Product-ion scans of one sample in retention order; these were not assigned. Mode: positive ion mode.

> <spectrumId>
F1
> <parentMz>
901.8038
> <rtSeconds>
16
(600.5042 25),
(601.5187 123),
(602.5228 271),
(603.5354 88),
(604.5410 139),
(884.7850 66),
(901.8043 999)
$$$$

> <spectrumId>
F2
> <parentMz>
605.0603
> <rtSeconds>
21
(285.0498 37),
(328.9303 103),
(328.9387 33),
(338.0542 36),
(391.0546 38),
(411.0327 34),
(413.0230 999),
(431.0349 103),
(442.0680 41),
(444.0598 48),
(446.0577 43),
(490.9937 70),
(491.8759 38),
(499.0552 38),
(509.0099 399),
(526.7396 69),
(527.0403 42),
(544.7534 34),
(544.9691 85),
(563.1341 40),
(586.8972 47),
(587.0494 120),
(605.0574 71)
$$$$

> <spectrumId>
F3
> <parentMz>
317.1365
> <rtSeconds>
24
(136.9401 999),
(218.9430 459),
(234.9174 145),
(299.1252 139),
(317.1351 877)
$$$$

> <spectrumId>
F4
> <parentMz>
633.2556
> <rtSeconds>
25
(136.9382 90),
(289.0638 91),
(292.8788 112),
(294.8766 116),
(299.1423 111),
(333.1406 123),
(339.0978 92),
(355.0687 579),
(355.0922 435),
(371.0654 963),
(435.0653 186),
(437.0168 89),
(437.0867 325),
(451.0329 113),
(453.0507 172),
(453.0666 523),
(453.1384 182),
(468.9441 92),
(469.0519 193),
(475.0713 124),
(534.9598 132),
(535.0696 696),
(551.0431 387),
(551.1544 84),
(572.9308 85),
(573.0326 102),
(574.1890 102),
(633.2631 999)
$$$$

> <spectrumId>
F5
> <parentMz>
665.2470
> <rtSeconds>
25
(136.9419 212),
(206.9793 131),
(292.8724 147),
(302.9412 131),
(315.1364 238),
(318.9198 172),
(353.0513 406),
(371.0639 999),
(386.9828 148),
(387.0450 148),
(387.0685 374),
(387.0986 145),
(402.9196 161),
(466.9452 139),
(469.0204 186),
(469.0417 466),
(469.1321 186),
(482.9352 165),
(484.9240 346),
(500.9078 144),
(507.0136 217),
(564.9336 229),
(566.9240 277),
(566.9585 192),
(567.0176 607),
(567.1044 179),
(647.2446 160),
(665.2535 407)
$$$$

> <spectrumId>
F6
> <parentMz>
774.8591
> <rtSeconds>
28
(136.9400 133),
(218.9419 153),
(234.9171 180),
(300.0010 21),
(300.9469 188),
(308.8468 30),
(316.9202 594),
(332.8961 193),
(382.9526 33),
(398.9237 207),
(414.8969 183),
(480.9254 230),
(480.9845 48),
(496.9014 578),
(512.8722 117),
(578.9041 522),
(578.9765 29),
(594.8770 634),
(610.8480 89),
(610.8895 30),
(676.7258 21),
(676.7974 38),
(676.8829 335),
(676.9357 39),
(676.9668 46),
(677.0029 34),
(692.8470 34),
(774.8597 999)
$$$$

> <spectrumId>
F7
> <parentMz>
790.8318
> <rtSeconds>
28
(136.9402 206),
(218.9444 217),
(234.9175 383),
(300.9467 75),
(316.9199 796),
(332.8945 491),
(398.9256 208),
(414.8977 524),
(430.8706 35),
(496.9014 516),
(512.8735 690),
(528.8481 112),
(594.8790 960),
(605.5457 47),
(610.8514 642),
(626.8214 56),
(692.8556 408),
(790.8298 999)
$$$$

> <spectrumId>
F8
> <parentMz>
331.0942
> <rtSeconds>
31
(56.9651 67),
(109.9946 66),
(124.0101 52),
(135.0202 55),
(136.0105 55),
(136.9400 73),
(138.0279 49),
(161.0381 80),
(168.0064 54),
(181.0671 127),
(187.0772 57),
(207.0427 156),
(207.0539 75),
(225.0570 214),
(229.1135 63),
(232.9853 64),
(243.0643 82),
(251.0314 191),
(269.0440 387),
(270.9468 999),
(271.0159 52),
(285.1871 142),
(287.0532 588),
(287.0802 53),
(299.1500 54),
(313.1833 74),
(313.2148 74),
(331.0923 778)
$$$$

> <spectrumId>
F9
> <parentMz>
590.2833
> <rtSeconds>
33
(104.1126 103),
(184.0770 75),
(201.0446 42),
(203.1427 113),
(204.1416 42),
(395.0753 24),
(396.0808 138),
(396.2221 118),
(489.1057 48),
(530.1740 41),
(530.2074 41),
(531.2133 515),
(531.9108 41),
(572.1191 85),
(572.2777 43),
(572.2896 71),
(590.2917 999)
$$$$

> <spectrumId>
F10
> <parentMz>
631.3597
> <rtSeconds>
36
(245.1852 999),
(345.1425 180),
(345.1601 79),
(437.1891 59),
(571.1019 202),
(571.1524 67),
(571.1777 101),
(613.2170 140)
$$$$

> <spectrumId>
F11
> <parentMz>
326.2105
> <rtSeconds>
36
(59.0658 202),
(167.0364 16),
(189.0866 17),
(207.0982 137),
(225.1315 76),
(235.0939 39),
(261.1539 51),
(263.1609 41),
(266.1507 73),
(273.1824 21),
(291.1506 22),
(291.2023 87),
(308.1761 22),
(326.2065 999)
$$$$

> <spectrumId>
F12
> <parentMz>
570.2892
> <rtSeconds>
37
(116.9687 123),
(195.0367 999),
(570.2889 601)
$$$$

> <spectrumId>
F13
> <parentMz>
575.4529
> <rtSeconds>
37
(142.1595 380),
(195.0386 26),
(200.2008 339),
(376.2602 219),
(575.4531 999)
$$$$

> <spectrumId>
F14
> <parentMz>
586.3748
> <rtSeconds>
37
(142.1593 753),
(184.0693 71),
(195.0312 71),
(200.2015 998),
(210.1605 63),
(211.0295 153),
(376.2615 321),
(387.1747 34),
(485.2560 39),
(548.3342 61),
(568.2547 63),
(568.3229 156),
(586.3793 999)
$$$$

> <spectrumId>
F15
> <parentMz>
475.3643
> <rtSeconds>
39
(59.0648 69),
(100.1136 80),
(293.1817 23),
(302.1848 58),
(337.1444 38),
(376.2608 740),
(397.1761 64),
(414.2174 44),
(415.1838 169),
(415.2154 79),
(416.2208 63),
(433.2186 26),
(475.3652 999)
$$$$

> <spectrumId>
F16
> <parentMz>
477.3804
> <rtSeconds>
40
(60.0839 14),
(102.0953 66),
(102.1293 395),
(271.2021 25),
(302.1919 35),
(327.1671 120),
(328.0945 18),
(357.1702 111),
(376.2381 30),
(376.2589 432),
(376.2880 20),
(377.2596 59),
(378.2651 45),
(387.1860 40),
(417.1007 42),
(417.1621 42),
(417.1954 211),
(423.3285 42),
(477.3804 999)
$$$$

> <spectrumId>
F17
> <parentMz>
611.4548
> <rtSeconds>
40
(195.0369 86),
(196.0419 20),
(219.1755 340),
(235.1871 19),
(355.0646 21),
(356.0741 17),
(376.2618 543),
(398.2411 33),
(551.1973 31),
(551.2864 17),
(551.2986 19),
(555.1152 31),
(609.5181 22),
(611.4521 999)
$$$$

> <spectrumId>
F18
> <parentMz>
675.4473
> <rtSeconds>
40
(163.1483 39),
(205.1572 13),
(219.1712 9),
(223.1683 35),
(283.1741 172),
(283.1978 12),
(300.1997 292),
(357.1747 17),
(376.2599 227),
(376.3024 12),
(481.2468 24),
(615.1974 12),
(633.1634 12),
(673.3184 21),
(675.4526 999)
$$$$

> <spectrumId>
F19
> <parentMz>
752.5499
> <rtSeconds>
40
(376.2601 999),
(377.2634 983)
$$$$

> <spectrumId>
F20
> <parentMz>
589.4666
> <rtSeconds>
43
(156.1752 337),
(214.1579 26),
(214.2169 361),
(376.2598 199),
(395.0714 17),
(587.6140 25),
(589.4692 999)
$$$$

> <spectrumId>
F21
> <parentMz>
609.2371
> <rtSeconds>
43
(116.9686 103),
(195.0358 999),
(415.2149 64),
(592.2341 41),
(609.2370 290)
$$$$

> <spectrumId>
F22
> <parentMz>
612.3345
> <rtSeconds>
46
(116.9684 54),
(195.0365 380),
(196.0407 38),
(237.0836 999),
(357.0682 59),
(398.2462 46),
(455.1372 38),
(487.1570 35),
(540.1837 65),
(552.1864 50),
(552.2127 117),
(566.1717 187),
(612.3325 324)
$$$$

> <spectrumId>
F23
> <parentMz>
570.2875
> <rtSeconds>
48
(116.9685 127),
(195.0360 999),
(570.2894 808)
$$$$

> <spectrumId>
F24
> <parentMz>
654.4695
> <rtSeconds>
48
(195.0358 43),
(268.1455 318),
(273.2260 174),
(278.2215 51),
(279.0940 39),
(299.2025 53),
(301.2187 999),
(318.2305 96),
(319.2280 969),
(319.2542 147),
(460.2726 132),
(594.2069 56),
(612.2386 127),
(613.3492 146)
$$$$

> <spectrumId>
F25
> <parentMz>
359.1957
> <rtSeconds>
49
(98.9747 16),
(105.0744 11),
(111.9845 12),
(205.0549 13),
(216.9516 14),
(229.0513 14),
(253.2008 18),
(256.9644 85),
(256.9861 18),
(257.9713 90),
(275.2041 12),
(282.2455 12),
(298.9630 32),
(299.0010 48),
(299.0084 16),
(299.2029 38),
(306.2494 35),
(313.0053 13),
(326.1911 13),
(341.1770 363),
(341.2102 251),
(341.2982 27),
(342.0995 61),
(359.1985 999)
$$$$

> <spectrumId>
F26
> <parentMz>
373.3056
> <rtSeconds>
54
(59.0633 999),
(59.0777 235),
(59.0868 39),
(98.9752 76),
(137.1336 179),
(195.0378 285),
(356.1059 96)
$$$$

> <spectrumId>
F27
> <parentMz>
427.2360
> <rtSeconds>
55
(59.0644 293),
(59.0741 62),
(59.0874 27),
(232.9917 190),
(409.0804 23),
(427.2387 999)
$$$$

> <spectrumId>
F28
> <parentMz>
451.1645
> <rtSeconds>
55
(83.0496 14),
(117.0131 18),
(147.0186 32),
(165.0305 30),
(175.0149 74),
(181.0247 25),
(227.0528 10),
(231.0755 24),
(275.0665 69),
(321.0320 20),
(331.1313 300),
(339.0335 10),
(339.0459 35),
(369.1929 31),
(377.0916 65),
(377.1292 12),
(387.1947 150),
(390.9771 22),
(395.0995 281),
(433.1540 172),
(451.1667 999)
$$$$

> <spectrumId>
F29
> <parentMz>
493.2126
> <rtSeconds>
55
(175.0159 71),
(231.0771 34),
(275.0659 40),
(313.1199 43),
(321.0302 40),
(331.1297 332),
(369.1857 38),
(377.0948 142),
(387.1918 168),
(395.1058 377),
(433.1540 198),
(451.1643 999),
(493.2130 688)
$$$$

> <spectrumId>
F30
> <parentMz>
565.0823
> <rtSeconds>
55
(116.9676 39),
(195.0357 268),
(268.9521 44),
(310.9994 84),
(329.0063 145),
(371.0551 999)
$$$$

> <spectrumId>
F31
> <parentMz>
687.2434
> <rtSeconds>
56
(116.9684 106),
(195.0356 680),
(451.1596 78),
(493.2048 59),
(625.2189 25),
(687.2395 999)
$$$$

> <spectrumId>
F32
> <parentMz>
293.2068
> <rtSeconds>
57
(98.9751 19),
(146.8716 53),
(146.8858 31),
(148.8818 8),
(148.8905 36),
(232.9821 225),
(233.0022 30),
(233.1447 20),
(256.9658 155),
(293.2076 999)
$$$$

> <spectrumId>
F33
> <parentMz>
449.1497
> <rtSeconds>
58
(116.9686 113),
(163.0158 67),
(195.0329 53),
(255.0043 53),
(337.0263 455),
(393.0874 999),
(431.0145 46),
(449.1510 598)
$$$$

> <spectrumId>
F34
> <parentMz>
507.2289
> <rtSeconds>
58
(116.9692 41),
(195.0385 165),
(231.0805 106),
(275.0648 63),
(331.1313 122),
(377.0909 99),
(387.2004 75),
(395.1062 190),
(433.1550 53),
(447.1958 162),
(451.1671 999),
(489.2078 56)
$$$$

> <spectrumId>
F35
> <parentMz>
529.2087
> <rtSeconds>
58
(409.1747 268),
(417.0801 33),
(469.1394 47),
(473.1493 999),
(529.2101 376)
$$$$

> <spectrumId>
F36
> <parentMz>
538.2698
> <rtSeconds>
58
(116.9644 56),
(116.9721 46),
(135.0215 65),
(135.0815 33),
(173.1010 37),
(195.0362 523),
(196.0392 223),
(196.0567 39),
(221.0859 28),
(233.1135 43),
(331.1307 213),
(377.0909 350),
(387.1887 37),
(395.0824 56),
(395.1017 249),
(433.1498 205),
(451.1333 60),
(451.1610 559),
(461.1701 80),
(473.1428 81),
(482.1882 41),
(493.1954 62),
(493.2165 226),
(538.2686 999)
$$$$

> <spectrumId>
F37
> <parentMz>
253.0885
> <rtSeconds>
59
(59.0641 436),
(114.9565 43),
(116.9682 786),
(134.9790 71),
(195.0357 999),
(253.0894 98)
$$$$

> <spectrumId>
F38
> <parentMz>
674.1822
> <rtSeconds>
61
(441.9894 180),
(499.1228 36),
(500.1318 36),
(511.1630 104),
(559.1402 237),
(560.1408 38),
(560.1687 38),
(570.1698 164),
(614.1622 999),
(618.0018 75),
(674.1813 546)
$$$$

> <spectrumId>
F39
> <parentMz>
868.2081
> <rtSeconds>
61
(526.1796 32),
(559.1389 48),
(560.1605 32),
(570.1742 50),
(614.1615 999),
(632.1674 44),
(674.1818 179),
(808.1906 726),
(849.9999 41),
(868.2137 854)
$$$$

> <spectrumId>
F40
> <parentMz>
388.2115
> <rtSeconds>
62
(116.9628 54),
(163.0764 80),
(175.0176 323),
(195.0340 70),
(195.0430 35),
(231.0831 47),
(315.1347 576),
(329.0660 45),
(331.1497 45),
(370.0445 72),
(371.1996 999),
(371.2395 72),
(388.2153 536)
$$$$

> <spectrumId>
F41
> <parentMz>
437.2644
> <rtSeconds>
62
(59.0681 157),
(195.0350 570),
(243.0897 424),
(256.9632 218),
(337.1992 999),
(384.3338 800),
(395.0657 811)
$$$$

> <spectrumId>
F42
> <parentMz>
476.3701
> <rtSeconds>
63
(184.0729 60),
(216.9545 43),
(253.1941 70),
(269.1891 72),
(335.2585 40),
(405.3154 200),
(423.3272 999),
(441.3416 353),
(459.2714 31),
(459.3454 125),
(464.2030 95)
$$$$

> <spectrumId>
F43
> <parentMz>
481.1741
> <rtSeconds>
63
(83.0506 21),
(165.0294 62),
(175.0129 25),
(181.0270 21),
(184.0815 21),
(189.0330 21),
(195.0410 173),
(195.0591 46),
(245.0935 49),
(257.0547 31),
(283.1218 20),
(313.1176 57),
(313.1265 41),
(369.0508 60),
(369.0636 52),
(369.1821 22),
(425.1119 635),
(479.6625 25),
(481.1759 999)
$$$$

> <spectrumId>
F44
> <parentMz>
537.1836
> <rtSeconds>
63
(116.9685 92),
(134.9765 46),
(195.0353 999),
(481.1820 186)
$$$$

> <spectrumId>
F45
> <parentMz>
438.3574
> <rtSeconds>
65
(59.0645 110),
(113.0946 37),
(116.9670 113),
(125.0984 156),
(145.0999 63),
(147.1198 97),
(149.0211 51),
(175.1474 125),
(187.1447 134),
(195.0334 151),
(240.1306 49),
(244.2639 131),
(257.1904 168),
(337.2039 352),
(350.1352 39),
(355.2135 177),
(367.3006 999),
(378.2205 81),
(385.3094 763),
(385.3299 263),
(397.1189 347),
(397.1432 63),
(397.2065 188),
(403.2484 105),
(403.3175 266),
(403.3438 133),
(421.3683 129),
(438.3525 810)
$$$$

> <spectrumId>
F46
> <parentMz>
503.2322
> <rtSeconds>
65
(59.0629 34),
(116.9708 54),
(134.9773 18),
(134.9953 9),
(165.0305 34),
(175.0121 16),
(195.0349 289),
(217.0989 178),
(253.0941 31),
(297.1091 20),
(297.1307 63),
(309.0381 30),
(309.0546 14),
(353.1834 64),
(371.2002 15),
(443.9759 33),
(445.0049 33),
(447.1699 159),
(476.0543 52),
(503.2307 999)
$$$$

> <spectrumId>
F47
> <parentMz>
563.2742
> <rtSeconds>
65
(59.0635 176),
(116.9657 29),
(184.0813 25),
(193.0249 50),
(195.0308 64),
(195.0393 63),
(243.0170 35),
(311.0007 24),
(326.9915 16),
(329.0141 33),
(369.0363 172),
(371.0523 128),
(473.2198 20),
(500.9955 10),
(503.2350 20),
(545.2215 32),
(563.2778 999)
$$$$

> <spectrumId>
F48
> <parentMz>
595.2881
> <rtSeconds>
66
(59.0631 105),
(195.0526 10),
(401.1916 205),
(475.0958 9),
(481.1748 27),
(489.1348 16),
(539.2367 57),
(554.0846 29),
(577.1614 18),
(595.2915 999)
$$$$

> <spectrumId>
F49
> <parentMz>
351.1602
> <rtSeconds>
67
(133.0273 86),
(165.0704 49),
(193.0636 505),
(195.0356 53),
(202.0754 45),
(203.0849 102),
(215.0845 38),
(221.0967 94),
(231.0813 147),
(233.0569 217),
(259.0748 157),
(268.9680 57),
(277.0857 999),
(295.0952 77),
(351.1616 254)
$$$$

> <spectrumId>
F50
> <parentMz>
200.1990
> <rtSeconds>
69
(54.9899 115),
(71.9541 44),
(88.0775 46),
(98.9761 999),
(140.0033 191),
(158.1193 55),
(159.0002 62),
(159.0330 94),
(159.0521 41),
(183.1359 33),
(200.2004 364)
$$$$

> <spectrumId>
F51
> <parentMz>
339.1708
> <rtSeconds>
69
(98.9779 48),
(129.0769 55),
(158.9973 53),
(195.0408 51),
(219.0189 54),
(227.0485 322),
(256.9681 999),
(274.9801 90),
(283.1102 274),
(283.1233 61),
(298.0106 83),
(303.0297 63),
(339.1682 308)
$$$$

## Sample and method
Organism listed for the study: Homo sapiens/Rattus norvegicus
Method: QTOF positive mode
Project: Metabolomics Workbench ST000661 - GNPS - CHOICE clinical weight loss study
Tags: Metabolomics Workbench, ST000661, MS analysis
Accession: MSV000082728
